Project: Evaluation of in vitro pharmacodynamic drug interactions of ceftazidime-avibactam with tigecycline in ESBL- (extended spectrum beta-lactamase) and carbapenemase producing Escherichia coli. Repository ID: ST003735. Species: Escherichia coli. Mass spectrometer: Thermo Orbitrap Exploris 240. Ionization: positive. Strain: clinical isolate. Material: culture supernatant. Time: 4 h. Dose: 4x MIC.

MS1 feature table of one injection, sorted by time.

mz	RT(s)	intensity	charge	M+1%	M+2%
277.168	314	1.0e6	-	-	-
647.394	314	6.1e5	-	-	-
595.326	315	6.2e6	1	35	6
69.070	315	2.9e6	-	-	-
686.422	315	2.6e6	1	43	10
449.216	315	2.2e6	-	-	-
635.375	315	1.6e6	1	36	-
649.391	315	1.0e6	1	45	-
579.299	315	8.2e5	1	29	-
277.085	315	6.3e5	-	-	-
607.380	315	6.3e5	-	-	-
358.119	316	3.2e6	1	13	10
217.137	316	2.6e6	1	18	-
245.132	316	2.0e6	1	18	-
342.145	316	1.8e6	1	21	-
548.311	316	1.8e6	1	28	-
639.320	316	1.0e6	-	-	-
276.181	316	9.0e5	-	-	-
545.311	316	6.2e5	-	-	-
497.271	316	6.1e5	-	-	-
593.365	317	4.1e6	1	27	-
547.327	317	1.6e6	1	22	-
265.111	317	1.3e6	-	-	-
708.428	317	9.8e5	1	30	-
588.359	317	8.5e5	-	-	-
481.265	318	4.3e6	1	28	-
534.295	318	1.6e6	1	29	-
84.081	318	1.3e6	-	-	-
637.358	318	1.1e6	1	34	-
433.242	318	8.6e5	1	21	-
217.149	318	7.5e5	-	-	-
458.206	318	6.9e5	-	-	-
526.306	318	5.9e5	-	-	-
366.202	319	1.2e6	1	23	-
256.097	319	9.8e5	-	-	-
625.391	319	9.4e5	-	-	-
217.160	319	8.8e5	-	-	-
293.113	319	8.4e5	-	-	-
562.290	319	7.7e5	-	-	-
639.407	319	6.0e5	-	-	-
87.100	320	5.8e6	-	-	-
382.245	320	3.6e6	1	19	-
144.102	320	2.2e6	-	-	-
227.139	320	1.4e6	-	-	-
171.149	320	9.3e5	-	-	-
424.208	321	1.4e6	1	26	-
218.151	321	9.3e5	-	-	-
412.184	321	8.2e5	-	-	-
70.065	322	4.1e6	-	-	-
72.079	323	9.5e5	-	-	-
610.308	323	9.1e5	-	-	-
664.402	323	6.6e5	1	29	-
534.349	324	6.2e6	1	30	6
213.123	324	2.9e6	1	14	25
115.086	324	2.3e6	-	-	-
601.391	324	1.6e6	1	30	-
691.422	324	1.5e6	-	-	-
356.218	324	7.6e5	-	-	-
546.349	325	5.4e6	1	27	-
211.144	325	5.3e6	1	15	-
638.423	325	2.7e6	1	38	-
525.303	325	2.2e6	-	-	-
300.191	325	1.4e6	-	-	-
257.161	325	1.3e6	-	-	-
132.122	325	1.2e6	-	-	-
642.417	325	6.6e5	-	-	-
618.324	325	6.6e5	-	-	-
587.376	325	6.1e5	-	-	-
479.297	326	6.5e6	1	22	-
173.128	326	3.3e6	1	12	-
178.086	326	3.2e6	1	12	-
182.092	326	1.7e6	-	-	-
132.080	326	1.3e6	-	-	-
197.128	326	1.2e6	-	-	-
229.167	326	1.1e6	1	21	-
87.093	326	7.8e5	-	-	-
603.371	326	6.6e5	1	51	-
728.454	326	5.6e5	-	-	-
92.110	327	4.3e6	-	-	-
116.082	327	1.5e6	-	-	-
577.337	327	1.4e6	1	27	-
667.368	327	1.1e6	1	36	-
657.378	328	5.1e6	1	28	-
209.103	328	3.0e6	-	-	-
673.352	328	2.6e6	1	32	-
421.160	328	1.6e6	1	24	-
649.412	328	6.5e5	-	-	-
116.082	329	3.5e6	-	-	-
453.210	329	2.6e6	1	21	-
566.321	329	1.9e6	1	33	-
629.386	329	1.9e6	1	46	-
437.237	329	1.5e6	-	-	-
350.147	329	9.4e5	-	-	-
457.264	329	9.0e5	-	-	-
297.155	329	8.5e5	-	-	-
433.277	329	7.1e5	-	-	-
304.165	329	5.6e5	-	-	-
164.070	330	4.7e6	1	11	-
132.099	330	3.0e6	-	-	-
384.158	330	1.8e6	1	19	-
677.407	330	1.7e6	1	37	-
634.344	330	1.5e6	1	41	-
319.199	330	9.4e5	-	-	-
596.376	330	5.6e5	1	55	-
132.105	331	2.4e6	-	-	-
612.359	331	1.2e6	1	44	-
361.216	331	1.2e6	-	-	-
537.339	331	7.7e5	-	-	-
233.161	332	4.0e6	1	8	-
429.270	332	2.4e6	1	21	-
156.042	332	1.2e6	-	-	-
640.402	332	8.9e5	1	31	-
226.147	332	7.8e5	-	-	-
221.092	333	8.5e5	-	-	-
330.202	333	7.8e5	-	-	-
574.344	334	8.3e5	-	-	-
511.250	334	1.7e6	1	27	-
394.197	334	1.6e6	1	25	-
490.185	334	1.2e6	1	20	-
585.360	334	8.2e5	1	41	-
322.176	334	7.1e5	-	-	-
209.128	335	4.6e6	1	22	-
72.081	335	2.5e6	-	-	-
575.321	335	1.5e6	1	35	-
227.152	335	1.2e6	-	-	-
588.302	335	9.4e5	1	35	-
159.076	335	8.0e5	-	-	-
467.261	335	6.5e5	1	32	-
444.212	336	6.3e6	1	27	4
212.139	336	1.8e6	1	10	-
373.160	336	1.6e6	1	24	-
343.234	336	1.1e6	-	-	-
669.360	336	8.4e5	1	36	-
132.107	336	8.3e5	-	-	-
296.162	337	7.4e5	-	-	-
118.103	337	5.9e5	-	-	-
72.081	338	2.9e6	-	-	-
596.339	339	2.0e6	1	29	-
589.322	339	9.3e5	1	36	-
344.192	339	8.6e5	-	-	-
408.213	340	8.4e5	1	25	-
644.331	340	7.8e5	-	-	-
521.260	340	7.1e5	1	41	-
236.168	342	1.7e6	-	-	-
118.089	343	1.4e6	-	-	-
379.205	343	8.4e5	-	-	-
119.083	343	7.5e5	-	-	-
257.147	343	6.9e5	-	-	-
132.105	343	6.0e5	-	-	-
452.250	344	3.9e6	1	19	-
255.158	344	9.0e5	-	-	-
488.319	345	2.0e6	1	27	-
216.136	345	1.4e6	-	-	-
358.161	345	1.1e6	-	-	-
454.265	345	8.5e5	1	36	-
227.102	346	4.4e6	-	-	-
378.202	346	3.2e6	-	-	-
377.185	346	1.2e6	-	-	-
70.065	347	5.2e6	-	-	-
118.069	347	6.8e5	-	-	-
314.218	348	3.8e6	1	14	-
546.349	349	3.5e6	1	40	-
431.297	349	2.5e6	1	25	-
215.097	349	1.4e6	-	-	-
370.173	349	6.1e5	-	-	-
320.163	349	5.9e5	-	-	-
237.123	350	5.4e6	1	16	-
215.130	350	3.1e6	-	-	-
577.297	350	1.4e6	1	32	-
169.133	350	1.3e6	-	-	-
215.149	350	1.3e6	-	-	-
592.333	350	8.6e5	1	47	-
329.134	351	1.6e6	1	25	-
356.158	351	1.2e6	-	-	-
340.184	351	8.9e5	-	-	-
228.417	351	8.1e5	-	-	-
543.265	351	8.1e5	-	-	-
216.136	352	6.4e6	1	10	-
70.064	352	4.5e6	1	6	-
253.094	352	7.2e5	-	-	-
146.117	353	5.2e6	-	-	-
441.234	353	2.2e6	-	-	-
329.149	353	1.4e6	-	-	-
603.370	353	1.1e6	-	-	-
215.144	354	5.6e6	-	-	-
374.228	354	4.4e6	1	24	-
588.359	354	1.8e6	1	34	-
447.223	354	1.2e6	1	31	-
502.323	354	1.2e6	1	41	-
136.075	354	1.0e6	-	-	-
141.066	355	2.4e6	1	11	-
215.183	355	2.3e6	-	-	-
500.223	355	1.6e6	1	22	-
288.191	355	1.5e6	1	17	-
611.375	355	1.1e6	1	33	-
500.307	356	2.4e6	1	27	-
574.344	356	1.6e6	1	33	-
182.081	356	1.5e6	-	-	-
120.065	356	1.2e6	-	-	-
352.187	356	8.7e5	1	23	-
